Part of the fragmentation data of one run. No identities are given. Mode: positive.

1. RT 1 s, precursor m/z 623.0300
strong (>30%): 475.9888 477.9860 540.0081 623.0331
medium (5-30%): 246.9182 289.9381 334.9360 393.8945 393.9655 414.9720 455.9911 457.9897 541.0079 558.0193

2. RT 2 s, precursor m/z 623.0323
strong (>30%): 540.0045 623.0318
medium (5-30%): 168.0032 243.9382 287.9680 373.9756 393.9708 413.9750 415.9692 475.9909 477.9894 541.0181 558.0154 621.5255

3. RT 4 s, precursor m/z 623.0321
strong (>30%): 455.9858 477.9889 540.0076 623.0316
medium (5-30%): 331.9541 373.9678 393.9666 411.9807 413.2931 415.9762 435.9841 541.0118 558.0207 559.0115

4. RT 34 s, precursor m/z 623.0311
strong (>30%): 394.0012 455.9807 477.9932 540.0075 623.0356
medium (5-30%): 204.9773 274.9343 290.9376 413.9758 415.9647 417.0052 475.9949 541.0057 558.0167

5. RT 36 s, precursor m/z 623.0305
strong (>30%): 540.0088 558.0114 623.0285
medium (5-30%): 125.9974 208.9627 245.9423 246.9855 269.9317 290.9256 310.9350 397.9683 477.0613 477.9934 559.0309

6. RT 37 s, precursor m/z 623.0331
strong (>30%): 331.9558 351.9614 393.9760 413.9817 415.9744 475.9911 477.9884 540.0086 623.0327
medium (5-30%): 62.9899 353.9545 455.9874 466.7110 541.0102

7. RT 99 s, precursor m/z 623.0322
strong (>30%): 393.9722 415.9729 540.0088 558.0167 623.0352
medium (5-30%): 290.9318 311.9449 331.9528 455.9920 457.9835 475.9988 478.0026 541.0038 559.0236

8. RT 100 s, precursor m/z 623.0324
strong (>30%): 287.9414 393.9695 477.9925 540.0099 558.0172 623.0286
medium (5-30%): 208.9688 231.1967 291.9382 352.0215 354.9379 455.7403 457.9831 475.9952

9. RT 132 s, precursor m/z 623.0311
strong (>30%): 393.9762 415.9778 475.9937 477.9883 540.0048 558.0089 623.0341
medium (5-30%): 249.9448 289.9464 290.9263 310.9948 353.9447 413.9693 455.9939

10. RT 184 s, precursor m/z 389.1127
strong (>30%): 131.0032 205.0180 223.0280 297.0659
medium (5-30%): 149.0211 156.0820 160.9900 164.9282 190.0771 192.0472 241.0374 251.9663 259.0487 294.1571

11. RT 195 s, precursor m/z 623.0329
strong (>30%): 311.9465 415.9758 477.9889 540.0074 558.0120 623.0259
medium (5-30%): 119.9994 255.1699 277.0436 331.9526 393.9741 413.9804 520.9905 602.0320

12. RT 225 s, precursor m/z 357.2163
strong (>30%): 261.0228
medium (5-30%): 95.9505 120.0866 121.0294 131.0070 143.0943 169.0616 216.1225 228.0777 257.0895 271.0743 273.0887 277.1529 355.0653

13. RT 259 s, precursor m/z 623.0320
strong (>30%): 393.9749 477.9871 540.0052 623.0317
medium (5-30%): 289.9527 331.9558 351.9529 413.9804 416.9693 475.9882 539.8000 541.0109 558.0189 560.0284

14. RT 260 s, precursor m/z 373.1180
strong (>30%): 189.0229 207.0327 225.0465 281.0686
medium (5-30%): 52.0123 98.9803 131.0023 147.9798 163.0065 167.0847 181.0151 190.0235 206.9150 208.0355

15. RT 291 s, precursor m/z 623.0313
strong (>30%): 540.0059 558.0150 623.0288
medium (5-30%): 329.9632 331.9511 348.8804 354.9362 393.9644 395.9643 413.9808 455.9914 457.9887 475.9944 477.9873

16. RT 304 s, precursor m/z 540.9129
strong (>30%): 153.0001 210.0690 352.9469 354.9445 379.0350 381.0305 540.9161
medium (5-30%): 200.9531 202.9548 274.0268 355.0021 380.0413 444.9268 538.9086

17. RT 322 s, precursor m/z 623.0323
strong (>30%): 477.9914 540.0051 558.0164 623.0312
medium (5-30%): 130.0413 137.0562 207.9554 333.9566 373.9657 393.9726 415.9738 475.9943 476.0104 478.1649

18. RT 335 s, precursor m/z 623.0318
strong (>30%): 477.9818 540.0079 558.0237 621.4131 623.0295
medium (5-30%): 209.9093 268.9248 280.0358 287.9413 401.1075 409.1542 410.1613 415.9674 537.6180

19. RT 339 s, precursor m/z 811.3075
strong (>30%): 425.1365
medium (5-30%): 426.1362 427.1361
weak (<5%): 96.9224 131.0067 173.1512 184.0740 316.8195 409.1610 410.1664 423.1261 426.2155 428.1386 754.9724

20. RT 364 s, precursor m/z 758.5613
strong (>30%): 184.0741
medium (5-30%): 185.0774 186.0784 213.0896 325.1826 331.1530 351.2165 393.0987 437.2018 570.8221 573.0850 595.2032 644.9548 666.9937

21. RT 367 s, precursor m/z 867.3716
strong (>30%): 453.1693
medium (5-30%): 437.1919 454.1712 455.1686 456.1693
weak (<5%): 70.9442 341.3145 345.1223 453.2259 453.2622 454.4087 457.2010 605.5461 662.9844

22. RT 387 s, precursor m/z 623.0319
strong (>30%): 540.0084 558.0180 623.0311
medium (5-30%): 186.9678 248.9718 289.9574 335.2130 413.9810 415.9722 455.9957 457.9754 475.9991 477.9938 621.4271

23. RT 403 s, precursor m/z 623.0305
strong (>30%): 331.9539 415.9699 477.9816 540.0033 623.0340
medium (5-30%): 105.0043 165.9663 294.2091 357.1458 455.9907 457.9858 584.2738 590.2422 621.4222

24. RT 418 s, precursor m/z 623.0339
strong (>30%): 331.9489 393.9658 477.9817 540.0075 558.0150 623.0267
medium (5-30%): 189.9677 351.9607 354.9702 439.9407 475.9912 560.0070 571.4058 620.9551

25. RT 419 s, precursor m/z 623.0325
strong (>30%): 351.9569 540.0028 623.0343
medium (5-30%): 184.0771 186.9632 289.0185 305.2830 337.2796 353.9622 393.9742 475.9935 476.0639 477.9867 540.1287

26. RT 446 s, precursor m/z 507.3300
strong (>30%): 507.3300
medium (5-30%): 123.1136 142.0612 149.0119 191.1972 218.1331 267.2684 323.2674 347.1454 411.3881 417.1335 463.2774 505.3331 505.3922

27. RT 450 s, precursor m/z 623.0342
strong (>30%): 477.9907 540.0092 623.0312
medium (5-30%): 253.0694 289.9604 299.2184 393.9673 413.9696 415.9667 541.0131 558.0181 563.3621 620.8521 621.4862

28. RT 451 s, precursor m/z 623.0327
strong (>30%): 82.9529 373.9666 393.9673 457.9787 477.9901 540.0039 558.0124 620.4426 623.0336
medium (5-30%): 269.9858 455.9886 494.0066 539.9260 621.4013

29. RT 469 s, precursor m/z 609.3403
strong (>30%): 609.3387
medium (5-30%): 109.1032 136.1155 184.0704 186.9768 195.1118 245.0852 262.1424 264.2740 273.1400 339.1843 345.2406 467.3755 468.3770

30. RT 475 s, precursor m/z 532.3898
strong (>30%): 532.3839
medium (5-30%): 125.8993 146.0974 158.0827 178.2153 227.0234 262.9151 295.3107 412.2997 430.7207 443.2153 517.2988 530.1727 530.2733

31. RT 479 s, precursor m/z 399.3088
strong (>30%): 399.3040
medium (5-30%): 83.0669 130.0618 131.0816 136.9284 184.0743 210.1168 218.1476 225.9704 264.2814 296.2920 316.3001 353.2271 381.2510

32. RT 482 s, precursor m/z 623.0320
strong (>30%): 540.0073 623.0320
medium (5-30%): 125.9885 264.2630 291.9116 333.9619 351.9580 414.0044 457.9806 475.9943 477.9917 541.0095 554.9099 558.0202

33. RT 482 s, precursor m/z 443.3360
strong (>30%): 443.3332
medium (5-30%): 95.0859 134.9283 138.0589 182.9568 256.8173 261.9878 263.0893 283.2652 284.2664 300.8672 327.2789 331.2213 425.3622

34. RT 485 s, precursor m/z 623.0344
strong (>30%): 291.9389 477.9935 540.0043 558.0188 623.0270
medium (5-30%): 246.9255 252.2728 264.2699 290.9853 331.9519 351.9687 475.9856 478.9683 540.9947

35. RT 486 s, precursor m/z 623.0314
strong (>30%): 125.9953 393.9711 413.9794 415.9757 452.4234 456.0009 477.9827 533.9050 540.0139 541.0064 558.0085 559.0585 621.4454 623.0294

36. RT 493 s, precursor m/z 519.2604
strong (>30%): 519.2630
medium (5-30%): 121.1015 136.0992 181.0821 184.0683 233.1776 265.0662 277.2155 301.1672 307.1118 307.1577 408.2896 431.3606 488.3203

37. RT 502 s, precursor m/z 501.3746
strong (>30%): 501.3783
medium (5-30%): 96.0829 96.9265 135.1178 184.0743 193.0791 200.8623 307.1265 321.1229 355.2775 396.3249 473.0024 475.2575 498.2374

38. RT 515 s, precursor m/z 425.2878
strong (>30%): 425.2892
medium (5-30%): 95.0839 133.0874 142.9930 147.0842 148.9779 174.9847 184.0767 240.0265 312.2968 317.2199 326.3127 374.7621 408.4141

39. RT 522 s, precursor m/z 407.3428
strong (>30%): 184.0759 264.2695 407.3413
medium (5-30%): 81.0717 84.0463 107.0902 186.0782 187.0258 233.1504 245.1474 319.2556 324.7272 390.3385 391.2836

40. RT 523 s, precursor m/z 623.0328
strong (>30%): 191.9648 264.2673 351.9619 413.9809 415.9679 477.9856 540.0116 540.9976 558.0181
medium (5-30%): 274.0837 282.2773 353.2646 427.9903 455.9901

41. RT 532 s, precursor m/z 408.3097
strong (>30%): 96.0810 98.9885 106.9689 124.1171 147.8568 150.0913 174.1550 176.0014 184.0753 184.9953 206.1424 250.1773 264.2673 265.2812

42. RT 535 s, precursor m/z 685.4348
strong (>30%): 685.4365
medium (5-30%): 87.0447 131.0680 184.0705 227.1314 250.1681 253.0911 297.0830 305.1093 324.0290 336.1889 366.2110 492.4892 495.3121

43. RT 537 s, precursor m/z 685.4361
strong (>30%): 685.4349
medium (5-30%): 108.0408 184.0733 186.1217 217.9072 286.3113 293.1664 340.2396 351.2862 353.3171 479.3313 544.5128 552.3287 682.5508

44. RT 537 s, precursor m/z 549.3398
strong (>30%): 377.1920 549.3433
medium (5-30%): 99.0793 112.1094 134.0732 159.1118 191.1725 332.2136 333.9295 378.2106 437.2207 438.2188 489.3239 547.3875

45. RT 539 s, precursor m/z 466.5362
strong (>30%): 466.5317
medium (5-30%): 139.0649 163.9062 199.0512 218.1241 222.1172 263.2472 270.3105 286.1260 302.2133 328.3235 426.9788 439.2444 450.5100

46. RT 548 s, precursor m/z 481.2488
strong (>30%): 481.2487
medium (5-30%): 181.0903 234.7345 235.0514 282.3273 285.2998 292.9792 326.2910 349.1632 405.2209 421.2034 424.2114 425.1845 464.5114

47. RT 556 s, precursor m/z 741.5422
strong (>30%): 184.0745 601.5158 603.5327 604.5403
medium (5-30%): 81.0806 164.0081 381.3008 385.2539 558.4921 599.5015 600.5092 605.5555 682.4850 725.5590

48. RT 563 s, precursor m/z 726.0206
strong (>30%): 117.0913 157.1037 184.0729 186.1250 244.1668 685.4352 686.4347
medium (5-30%): 99.0853 118.0909 175.1335 225.2691 302.1886 663.4459 685.5260

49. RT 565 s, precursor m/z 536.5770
strong (>30%): 282.2788 536.5711
medium (5-30%): 92.8871 109.1032 123.1158 165.9947 208.1363 262.1198 264.2687 265.2710 266.2813 301.2881 307.1021 364.2697

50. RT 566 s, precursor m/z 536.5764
strong (>30%): 536.5770
medium (5-30%): 133.0026 137.1308 141.0529 194.0857 237.1556 252.2664 263.0119 282.2802 284.2865 300.0644 300.3089 340.3640 369.3597

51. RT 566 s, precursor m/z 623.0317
strong (>30%): 264.2669 540.0097 623.0312
medium (5-30%): 97.1085 121.1015 184.0716 225.2419 282.2791 329.1804 353.9657 456.0021 475.9954 477.9872 621.4058

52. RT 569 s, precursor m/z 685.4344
strong (>30%): 685.4376
medium (5-30%): 87.0447 133.0850 135.1153 138.9875 177.0891 225.0359 265.2666 314.9861 383.2365 528.4162 547.4518 562.5210 683.4623

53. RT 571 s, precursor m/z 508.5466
strong (>30%): 508.5467
medium (5-30%): 102.0957 121.1082 133.0899 137.0681 144.0624 226.9279 256.2645 282.2794 312.3182 354.3604 408.4146 467.5326 500.5333

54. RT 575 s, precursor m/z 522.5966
strong (>30%): 522.5981
medium (5-30%): 145.0493 169.0769 190.9058 291.1512 334.7215 370.2771 447.2588 519.8928 520.5750
weak (<5%): 268.2258 268.3091 298.3726 432.3685

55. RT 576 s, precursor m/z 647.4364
strong (>30%): 264.2703 515.3323 563.5262 644.4164 645.4120 645.5873 647.4322
medium (5-30%): 145.0860 177.0919 208.2050 265.2714 321.0195 443.3200 645.6526

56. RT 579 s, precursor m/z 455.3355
strong (>30%): 153.0553
medium (5-30%): 79.0582 116.8906 150.0887 154.0595 154.1905 160.1161 166.1354 170.0760 196.0763 255.2999 326.8510 338.1487 381.3246

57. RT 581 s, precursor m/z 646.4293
strong (>30%): 586.4081 646.4294
medium (5-30%): 87.0498 144.0766 216.1358 223.0972 252.2632 256.1329 262.1475 281.1541 392.4246 534.2976 534.3294 644.4006

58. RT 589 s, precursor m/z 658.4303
strong (>30%): 274.1423 292.1526 658.4293
medium (5-30%): 228.1420 229.1429 246.1544 256.1335 293.1598 413.2673 486.2810 520.4985 546.2988 598.4075 599.4062

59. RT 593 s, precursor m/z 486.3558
strong (>30%): 486.3542
medium (5-30%): 84.0810 262.1107 374.2312 375.2333
weak (<5%): 179.1880 210.0852 239.0360 255.2812 317.1353 377.2447 483.3696 483.5357 484.3866

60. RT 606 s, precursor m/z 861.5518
strong (>30%): 415.1735 416.1808 471.2376 527.3002 528.3033 582.2445 619.2899 675.3522
medium (5-30%): 283.9984 563.2300 581.2362 638.3056 676.3561 731.4172

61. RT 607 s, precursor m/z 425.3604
strong (>30%): 425.3615
medium (5-30%): 140.0654 159.1141 179.1401 182.1510 184.8870 323.3066 343.2231 366.3783 385.3842 417.3080 423.3435 423.3763 423.4171

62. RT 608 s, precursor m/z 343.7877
strong (>30%): 341.3602
medium (5-30%): 88.0765 90.0941 143.0097 184.0770 185.0735 247.2058 248.1036 272.0438 273.3305 293.6905 324.3117 340.3578 342.1744

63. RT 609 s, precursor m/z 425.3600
strong (>30%): 425.3598
medium (5-30%): 133.1041 135.1246 153.1212 154.0820 202.1093 203.1251 206.1906 351.2684 382.1559 413.3580 422.1295 423.1635 423.3774

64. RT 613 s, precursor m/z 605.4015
strong (>30%): 495.2648 603.4156 605.4027
medium (5-30%): 180.0804 225.0758 226.0832 263.1859 302.2686 439.2059 467.4072 493.2786 494.2878 545.3854 551.3276

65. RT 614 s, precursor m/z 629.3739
strong (>30%): 629.3745
medium (5-30%): 81.0698 101.0697 117.0927 158.1252 201.0791 267.2681 377.1997 385.9149 503.2534 544.3464 594.3297 621.5047 627.5105

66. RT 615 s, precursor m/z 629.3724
strong (>30%): 629.3736
medium (5-30%): 117.0906 225.0739 253.2271 264.2604 275.2003 313.2636 334.1436 337.3597 363.0149 369.2260 432.2446 625.4338 627.3450

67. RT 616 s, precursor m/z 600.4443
strong (>30%): 207.0647 225.0764
medium (5-30%): 73.9096 97.0654 179.0715 189.0532 197.0840 205.1074 207.1479 226.0788 264.1217 299.1525 490.3224 493.2740

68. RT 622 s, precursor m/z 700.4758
strong (>30%): 184.0741
medium (5-30%): 104.1101 185.0764 320.1548 640.4599 700.4759
weak (<5%): 62.0579 86.0961 242.2803 256.1301 274.1451 528.3369 605.5480 697.5239

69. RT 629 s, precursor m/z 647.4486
strong (>30%): 264.2681 647.4498
medium (5-30%): 111.1225 124.1039 131.0637 199.2319 282.2865 448.4166 508.3690 517.3135 535.3233 536.3253 560.5067 601.5004

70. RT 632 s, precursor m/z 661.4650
strong (>30%): 661.4648
medium (5-30%): 95.0840 133.0623 195.0994 264.2668 405.2266 406.2297 467.3712 468.3736 475.3009 489.3550 490.3585 659.3537 659.4971

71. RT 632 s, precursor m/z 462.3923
strong (>30%): 49.9137 89.0575 103.0559 120.9791 121.0666 127.0772 132.0713 149.0944 175.1057 225.1734 240.2724 404.3070 420.3416 459.4781

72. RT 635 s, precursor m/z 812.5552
strong (>30%): 87.0444 184.0739 200.1240 203.1287 229.1431 233.1762 261.1729 264.2674 634.6129 796.6686 810.6028 812.5496
medium (5-30%): 617.6138 797.6735

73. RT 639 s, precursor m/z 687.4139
strong (>30%): 687.4139
medium (5-30%): 87.0448 89.0612 155.1028 163.1488 309.3427 389.2613 412.1024 619.5210 620.5261 631.1664 641.4779 684.4426 685.4329

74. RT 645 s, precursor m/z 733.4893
strong (>30%): 184.0740
medium (5-30%): 145.0876 157.1212 166.0996 177.1219 184.1088 185.0766 202.1376 206.1399 233.1706 417.2469 618.4609 619.5342 733.4974

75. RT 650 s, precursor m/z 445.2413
strong (>30%): 341.1866 399.2329 445.2387
medium (5-30%): 80.9537 125.0268 125.9398 149.0316 335.1843 369.2038 387.2603 422.2203 443.1298 443.2959 443.3336

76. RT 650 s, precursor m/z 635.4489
strong (>30%): 264.2710 265.2716 633.4403 635.4473
medium (5-30%): 108.0842 135.1157 252.2659 253.2782 262.1106 266.2753 282.2813 533.1991 551.9742 633.3826

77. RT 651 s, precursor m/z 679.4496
strong (>30%): 549.3134 550.3113 605.3751 606.3829 661.4332 677.4066
medium (5-30%): 137.0984 147.1230 293.3095 493.2491 495.2636 499.2934 607.3861 623.3934

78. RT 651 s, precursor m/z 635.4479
strong (>30%): 264.2722 633.4340 635.4519
medium (5-30%): 249.2418 253.2717 265.2682 265.2964 282.2815 283.2790 297.1143 335.6537 521.3086 523.3448 632.3978

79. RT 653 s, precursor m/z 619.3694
strong (>30%): 619.3668
medium (5-30%): 60.9603 99.0436 106.0743 139.8960 144.1458 243.2834 264.2738 282.2781 413.9679 466.7113 498.3380 573.3629 616.5817

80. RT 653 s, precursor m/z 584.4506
strong (>30%): 107.0860 123.0452 138.1265 242.1395 275.1574 280.2687 311.2955 312.2978 406.9210 502.3932 542.4268 560.3652 566.3893 582.3600

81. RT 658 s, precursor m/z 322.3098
strong (>30%): 322.3119
medium (5-30%): 86.1015 110.0603 110.1020 111.0719 115.9661 124.0394 124.0815 139.0977 156.0498 172.0441 183.0696 237.1127 240.9110

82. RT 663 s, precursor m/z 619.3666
strong (>30%): 619.3683
medium (5-30%): 95.0861 264.2664 393.9732 455.9816 457.9870 477.9871 540.0071 573.3712 616.5589 617.4158 617.5131 617.5567 617.5936

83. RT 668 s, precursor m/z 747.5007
strong (>30%): 251.0920 747.5001
medium (5-30%): 184.0737 205.0840 223.0961 233.0796 252.0943 603.5352 605.5511 606.5616 635.3810 709.3775 744.5430 745.5412

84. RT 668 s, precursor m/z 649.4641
strong (>30%): 213.0764 264.2702 535.3323 537.3382 647.4500 649.4651
medium (5-30%): 149.0590 214.0771 265.2702 282.2799 423.2274 536.3328 588.5398 589.5394

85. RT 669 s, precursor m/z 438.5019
strong (>30%): 438.5014
medium (5-30%): 83.0886 167.1029 176.0618 180.0965 198.2169 213.0081 259.1257 270.9727 346.2348 349.2224 352.4095 392.3427 436.1755

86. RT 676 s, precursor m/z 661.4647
strong (>30%): 661.4653
medium (5-30%): 57.0189 128.1174 162.0869 189.0786 207.0673 301.0471 342.9108 369.3910 438.2129 549.3307 601.4296 607.3580 658.4993

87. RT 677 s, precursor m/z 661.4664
strong (>30%): 661.4650
medium (5-30%): 87.0413 106.9669 207.0654 215.1607 225.0776 265.0699 377.2075 437.2084 489.3181 549.3408 550.3426 658.5145 659.5172

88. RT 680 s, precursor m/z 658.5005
strong (>30%): 207.0658 225.0766 549.3394
medium (5-30%): 161.0611 179.0687 243.0857 355.2061 437.2134 489.3223 550.3433 601.4446 602.4537 656.4854 658.4990

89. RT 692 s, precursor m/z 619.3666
strong (>30%): 619.3658
medium (5-30%): 92.9159 140.9609 156.1394 176.1331 183.0833 264.2726 393.9778 467.3690 539.9960 559.0104 573.3735 617.3968 617.5836

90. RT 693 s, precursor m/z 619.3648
strong (>30%): 246.9242 247.9388 558.0179 619.3685
medium (5-30%): 99.1226 115.0708 209.1178 227.9676 245.9381 291.2209 428.8123 472.4484 500.2207 617.5100

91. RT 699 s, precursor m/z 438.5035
strong (>30%): 438.5048
medium (5-30%): 113.1302 141.1685 147.0528 181.0847 193.0789 204.1122 214.2584 221.0491 238.2527 269.1759 271.9289 371.4024 380.3393

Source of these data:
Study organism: Homo sapiens
Instrument: maXis
Preparation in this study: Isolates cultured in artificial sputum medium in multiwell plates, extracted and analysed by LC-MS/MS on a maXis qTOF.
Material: culture
Medium: artificial sputum medium
Data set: CF Strains ASM Media
Repository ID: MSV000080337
